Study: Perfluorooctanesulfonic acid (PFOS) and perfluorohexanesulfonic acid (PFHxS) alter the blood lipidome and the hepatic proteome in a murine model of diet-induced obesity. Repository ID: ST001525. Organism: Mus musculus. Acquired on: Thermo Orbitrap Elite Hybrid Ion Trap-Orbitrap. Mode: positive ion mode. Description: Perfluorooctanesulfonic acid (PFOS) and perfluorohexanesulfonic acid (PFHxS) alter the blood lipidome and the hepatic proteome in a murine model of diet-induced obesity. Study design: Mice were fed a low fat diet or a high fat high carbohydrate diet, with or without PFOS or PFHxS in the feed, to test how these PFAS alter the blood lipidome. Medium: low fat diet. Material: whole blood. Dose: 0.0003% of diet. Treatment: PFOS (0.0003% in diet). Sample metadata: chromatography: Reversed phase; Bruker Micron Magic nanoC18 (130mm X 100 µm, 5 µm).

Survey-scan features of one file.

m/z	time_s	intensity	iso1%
430.914	12	2.3e4	-
393.298	20	7.7e4	-
467.102	20	7.0e4	22
414.269	20	2.1e4	-
365.106	24	1.3e5	9
350.187	24	9.4e4	-
433.204	24	8.1e4	-
665.199	24	5.2e4	-
389.178	24	4.5e4	-
363.162	24	2.8e4	-
437.236	28	3.6e5	15
393.210	28	3.3e5	-
481.262	28	3.0e5	15
632.170	28	4.9e4	-
390.961	28	4.4e4	-
369.106	28	3.4e4	-
566.285	28	2.8e4	-
543.300	28	2.8e4	-
352.267	33	4.1e4	-
370.314	33	3.8e4	-
684.162	33	2.2e4	-
404.977	37	4.0e4	-
384.329	37	2.5e4	-
361.267	37	2.4e4	-
431.225	37	2.4e4	-
493.029	37	2.1e4	-
381.279	41	5.0e4	17
353.157	41	3.5e4	-
379.264	41	3.2e4	-
365.157	41	2.8e4	-
351.141	41	2.6e4	-
369.188	41	2.6e4	-
427.194	41	2.1e4	-
351.178	46	7.7e4	-
350.287	46	6.4e4	-
367.173	46	3.8e4	-
431.048	46	3.6e4	-
365.284	46	3.4e4	-
441.209	46	3.0e4	-
401.001	50	2.8e4	-
401.037	50	2.3e4	-
413.073	53	1.5e6	19
520.139	53	9.6e5	-
489.070	53	9.2e5	21
353.070	53	6.4e5	-
565.068	53	2.5e5	30
463.130	53	2.0e5	-
457.099	53	1.3e5	-
381.100	53	9.5e4	-
399.057	53	9.4e4	-
354.069	53	6.4e4	-
399.020	53	5.8e4	-
367.085	53	4.0e4	-
492.050	53	3.3e4	-
351.215	53	3.0e4	-
363.177	53	3.0e4	-
397.078	53	3.0e4	-
419.030	53	2.9e4	-
503.107	58	6.6e6	46
536.165	58	4.7e6	45
541.120	58	3.7e6	41
415.036	58	3.1e6	34
540.159	58	6.7e4	-
523.133	58	4.0e4	-
399.005	58	3.8e4	-
483.132	58	2.9e4	-
376.259	61	3.3e7	24
751.511	61	2.7e5	44
398.241	65	1.9e7	23
356.070	69	5.4e6	4
430.089	69	3.7e6	-
431.086	69	2.3e6	-
369.122	69	3.9e4	-
351.091	73	6.0e6	2
352.090	73	8.9e5	6
437.193	73	3.8e5	-
427.089	73	3.5e5	28
639.087	73	9.8e4	-
507.100	73	9.5e4	-
616.176	77	3.0e6	37
409.175	77	2.3e6	-
563.089	77	3.0e5	40
779.208	77	2.9e5	71
473.076	77	6.9e4	-
934.197	77	6.7e4	-
613.340	77	6.2e4	-
1337.339	77	4.8e4	-
527.158	77	4.8e4	-
487.092	81	1.9e6	28
387.193	81	1.2e6	-
783.166	81	7.2e5	60
857.184	81	1.4e5	66
713.106	81	8.4e4	-
545.078	81	4.4e4	-
411.094	91	8.4e7	38
415.087	91	7.6e5	-
389.112	91	6.8e5	-
394.289	91	2.1e5	-
618.182	91	1.7e5	-
401.984	91	1.5e5	-
531.117	91	1.3e5	-
476.003	91	1.2e5	-
963.250	95	2.5e6	85
1185.306	95	1.8e6	110
1260.325	95	6.1e5	100
637.108	95	3.1e5	46
615.139	95	3.1e5	-
617.118	95	3.0e5	42
1021.236	95	2.6e5	-
947.218	95	2.4e5	90
1023.237	95	2.2e5	67
614.180	95	2.0e5	-
428.106	95	1.7e5	-
577.105	95	1.3e5	-
744.191	95	1.2e5	-
1095.255	95	1.1e5	-
547.058	95	8.1e4	-
707.168	99	5.5e6	57
561.111	99	5.0e6	35
1038.269	99	3.6e6	90
1037.269	99	3.4e6	-
760.585	99	3.4e6	46
815.213	99	1.1e6	74
787.603	99	5.6e5	-
1259.324	99	4.9e5	-
691.137	99	3.5e5	56
931.202	99	1.7e5	84
813.684	99	1.1e5	-
1333.343	99	1.1e5	126
746.605	99	1.0e5	-
693.153	99	8.7e4	-
839.174	102	2.2e6	73
1111.287	102	1.9e6	111
985.232	102	1.0e6	95
1005.221	102	2.5e5	95
1373.336	102	1.6e5	118
784.573	102	1.5e5	-
943.239	102	1.3e5	-
1166.295	102	1.3e5	-
1241.313	102	1.3e5	-
775.253	102	1.2e5	113
797.181	102	1.1e5	-
855.206	106	6.1e6	75
929.224	106	4.9e6	78
1003.242	106	4.2e6	89
913.193	106	3.9e6	78
1151.280	106	3.6e6	105
1225.299	106	3.4e6	109
781.187	106	3.3e6	64
1077.261	106	3.1e6	93
782.568	106	2.7e6	-
1059.250	106	2.1e6	93
890.232	106	1.9e6	-
911.214	106	1.0e6	71
1299.317	106	7.6e5	127
1128.314	106	5.3e5	-
987.210	106	3.8e5	96
1062.230	106	3.1e5	85
832.582	106	3.0e5	-
799.181	106	2.9e5	64
1136.246	106	2.7e5	97
698.163	106	2.5e5	120
1133.267	106	2.3e5	104
1369.381	106	2.2e5	98
1022.237	106	2.1e5	-
1135.244	106	2.0e5	-
711.145	106	1.6e5	-
819.209	106	1.5e5	-
1210.267	106	1.5e5	79
828.551	106	1.2e5	-
1017.258	106	1.2e5	-
616.139	106	1.2e5	-
765.156	109	6.4e6	60
980.277	109	3.0e6	96
834.219	109	2.2e6	75
804.550	109	6.2e5	-
1129.314	109	6.1e5	89
809.587	109	3.5e5	-
711.127	109	2.6e5	-
686.182	109	2.6e5	58
754.616	109	1.8e5	-
1234.358	109	1.7e5	-
529.138	109	1.7e5	-
1236.358	109	1.5e5	-
1162.339	109	1.4e5	-
1133.292	109	1.3e5	-
1087.322	109	1.2e5	-
661.154	113	2.2e5	104
864.266	113	1.7e5	75
674.289	113	1.4e5	-
1206.312	113	1.3e5	-
633.150	117	1.2e7	44
760.201	117	7.0e6	66
1054.295	117	5.6e6	97
924.269	117	4.0e6	84
850.250	117	4.0e6	68
1220.343	117	3.3e6	113
628.195	117	3.0e6	43
1072.306	117	2.9e6	98
573.147	117	1.6e6	38
1294.361	117	8.0e5	126
546.353	117	7.9e5	28
756.551	117	3.2e5	-
721.184	117	2.6e5	59
1368.381	117	2.0e5	-
365.106	117	1.6e5	-
1204.310	117	1.6e5	-
1160.340	117	1.6e5	-
1372.381	117	1.2e5	-
485.113	119	2.0e8	44
355.070	119	2.1e7	17
425.109	119	9.2e6	-
463.131	119	5.2e6	24
906.258	119	4.7e6	79
377.262	119	4.5e6	-
908.238	119	4.5e6	78
998.287	119	3.8e6	87
1146.324	119	3.6e6	100
373.098	119	3.0e6	-
489.105	119	2.8e6	14
702.213	119	2.4e6	60
359.028	119	1.9e6	23
610.184	119	1.9e6	50
393.286	119	1.7e6	21
783.571	119	1.3e6	-
577.126	119	1.3e6	38
524.371	119	1.3e6	30
786.600	119	1.2e6	-
734.569	119	1.2e6	48
480.158	119	9.5e5	28
501.107	119	9.4e5	28
808.584	119	7.6e5	-
521.135	119	6.1e5	31
1151.320	119	5.6e5	40
1059.293	119	5.4e5	38
982.255	119	5.4e5	75
400.984	119	5.1e5	-
806.569	119	5.1e5	61
470.087	119	4.9e5	-
507.094	119	4.8e5	-
780.551	119	4.6e5	53
784.586	119	4.6e5	46
387.193	119	4.4e5	-
709.148	119	4.0e5	53
471.060	119	3.7e5	-
762.589	119	3.7e5	-
418.995	119	3.2e5	-
805.554	119	3.1e5	-
989.208	119	3.0e5	58
985.274	119	3.0e5	-
716.228	119	2.9e5	49
521.257	119	2.6e5	-
1131.293	119	2.6e5	-
814.631	119	2.5e5	-
469.081	119	2.5e5	-
637.093	119	2.3e5	-
431.068	119	2.2e5	-
549.022	119	2.2e5	-
449.113	119	2.1e5	-
477.231	119	2.1e5	-
605.136	119	1.9e5	-
481.263	119	1.8e5	-
433.082	119	1.7e5	-
525.288	119	1.7e5	-
651.125	119	1.7e5	-
569.314	119	1.7e5	-
603.157	119	1.5e5	-
833.585	119	1.5e5	-
543.100	119	1.4e5	-
1012.303	119	1.4e5	-
515.123	119	1.4e5	-
790.247	119	1.3e5	-
559.131	123	2.9e7	44
445.120	123	2.1e7	28
429.089	123	1.5e7	21
499.128	123	1.2e7	31
519.139	123	2.7e6	-
776.232	123	2.5e6	57
889.232	123	2.4e6	-
758.569	123	1.7e6	44
554.176	123	1.7e6	47
891.230	123	1.6e6	55
810.600	123	1.3e6	52
427.106	123	1.3e6	-
489.055	123	1.1e6	36
788.616	123	1.1e6	50
539.210	123	7.8e5	26
593.157	123	7.7e5	43
741.195	123	7.7e5	60
784.185	123	7.4e5	42
647.165	123	6.3e5	45
651.144	123	5.9e5	43
475.004	123	5.9e5	-
521.118	123	5.8e5	31
568.191	123	5.6e5	38
753.613	123	5.0e5	-
563.074	123	5.0e5	41
773.492	123	4.8e5	50
494.172	123	4.7e5	-
667.176	123	4.7e5	63
455.120	123	4.6e5	-
447.100	123	4.4e5	-
642.210	123	4.4e5	55
545.079	123	4.4e5	37
358.066	123	4.3e5	-
505.087	123	4.3e5	37
439.125	123	4.2e5	-
565.282	123	3.7e5	-
373.080	123	3.6e5	-
374.097	123	3.5e5	-
818.210	123	3.4e5	-
725.163	123	3.2e5	63
838.215	123	3.1e5	-
1132.290	123	3.0e5	-
579.105	123	2.7e5	-
873.200	123	2.7e5	78
653.335	123	2.6e5	-
625.246	123	2.5e5	-
653.124	123	2.4e5	64
1130.292	123	2.2e5	-
373.104	123	2.1e5	-
732.553	123	2.1e5	-
697.361	123	2.0e5	-
1235.359	123	1.9e5	-
938.284	123	1.9e5	-
534.254	123	1.9e5	-
604.354	123	1.8e5	-
648.379	123	1.8e5	-
560.327	123	1.6e5	-
649.144	123	1.6e5	-
691.173	123	1.6e5	-
393.209	123	1.5e5	-
727.142	123	1.3e5	-
501.078	127	2.6e6	27
547.083	127	8.0e5	-
595.137	127	4.6e5	39
464.094	127	4.2e5	79
537.149	127	3.4e5	-
609.309	127	2.6e5	-
692.405	127	1.4e5	-
477.147	127	1.4e5	-
471.096	127	1.2e5	-
635.129	130	3.7e6	41
621.136	130	2.3e6	116
584.127	130	1.6e6	96
538.112	130	9.2e5	89
547.118	130	9.2e5	95
658.145	130	9.1e5	131
510.108	130	8.7e5	99
465.083	130	8.4e5	68
473.099	130	7.2e5	82
391.064	130	6.3e5	54
436.089	130	4.7e5	-
695.654	130	4.2e5	95
649.114	130	3.1e5	-
695.154	130	2.9e5	-
474.598	130	1.9e5	-
723.133	130	1.8e5	-
437.588	130	1.2e5	-
575.096	133	1.1e6	33
575.126	133	9.5e5	39
427.059	133	4.2e5	-
399.080	133	2.8e5	-
621.103	133	1.6e5	-
515.094	133	1.5e5	-
362.571	133	1.3e5	-
453.140	136	8.6e4	-
426.109	141	1.8e6	-
441.074	141	2.0e5	-
385.117	141	8.9e4	-
437.193	141	8.9e4	-
359.063	141	7.3e4	-
395.063	144	1.3e5	-
381.267	144	6.1e4	-
361.139	144	4.3e4	-
478.329	149	4.1e5	-
421.317	156	3.0e4	22
467.102	177	5.5e4	23
610.184	187	3.0e4	-
462.147	194	2.6e4	26
430.888	692	2.1e4	10
430.888	840	2.8e4	8
430.888	932	2.3e4	8
393.209	1114	3.3e4	15
477.231	1161	2.3e4	22
437.236	1166	3.0e4	16
521.257	1210	5.7e4	22
516.301	1210	2.1e4	23
476.307	1220	2.1e4	22
481.262	1221	2.3e4	20
560.328	1253	5.8e4	25
565.283	1254	7.7e4	25
543.301	1254	4.3e4	25
520.333	1259	4.5e4	22
525.288	1259	4.1e4	20
503.306	1259	2.2e4	22
604.354	1291	8.6e4	26
609.309	1291	7.3e4	27
587.327	1291	5.3e4	26
564.359	1299	5.5e4	25
